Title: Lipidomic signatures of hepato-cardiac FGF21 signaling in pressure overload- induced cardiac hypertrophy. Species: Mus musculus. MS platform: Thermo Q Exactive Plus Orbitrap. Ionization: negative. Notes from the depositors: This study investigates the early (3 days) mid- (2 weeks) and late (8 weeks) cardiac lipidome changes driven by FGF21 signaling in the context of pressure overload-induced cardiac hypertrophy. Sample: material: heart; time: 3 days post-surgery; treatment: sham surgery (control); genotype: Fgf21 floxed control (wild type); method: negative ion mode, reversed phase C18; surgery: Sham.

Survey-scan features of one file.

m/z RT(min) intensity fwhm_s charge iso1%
873.6797 14.27 1.7e5 5 - -
250.9949 14.27 1.5e5 81 - -
323.0140 14.27 1.3e5 81 - -
650.6100 14.27 1.3e5 4 - -
308.9983 14.27 1.1e5 64 - -
615.0464 14.27 6.9e4 74 - -
285.0171 14.27 6.6e4 14 - -
623.0346 14.27 6.4e4 62 - -
224.9951 14.28 7.6e4 235 - -
1057.7499 14.29 3.2e5 4 1 71
718.6368 14.29 1.2e5 3 - -
654.6056 14.29 9.9e4 3 - -
152.9958 14.29 9.4e4 18 - -
245.0042 14.29 7.9e4 8 - -
832.6091 14.29 6.6e4 42 - -
915.6911 14.30 2.7e5 8 1 37
876.6504 14.31 9.7e4 5 1 73
1084.7734 14.32 1.2e5 7 1 76
857.6769 14.32 9.2e4 19 1 56
714.6089 14.32 7.6e4 4 - -
760.6086 14.33 2.6e5 4 1 58
804.6043 14.33 1.5e5 4 1 52
684.5879 14.33 1.1e5 3 1 67
746.5409 14.33 8.9e4 3 - -
206.9720 14.34 1.4e5 48 - -
1083.7654 14.34 9.3e4 6 - -
984.7445 14.35 1.6e5 5 1 52
212.9974 14.35 7.8e4 5 - -
307.0028 14.35 7.0e4 33 - -
245.0043 14.39 6.5e4 4 - -
858.6407 14.41 1.2e5 4 1 52
808.6152 14.42 2.1e5 4 1 55
711.6273 14.42 7.3e4 3 - -
212.9973 14.43 8.3e4 5 - -
152.9959 14.43 6.5e4 24 - -
876.6706 14.43 6.4e4 7 - -
782.5984 14.46 1.6e5 3 1 65
244.8972 14.47 2.9e5 18 - -
201.9400 14.47 1.7e5 109 - -
245.8948 14.48 3.2e5 18 - -
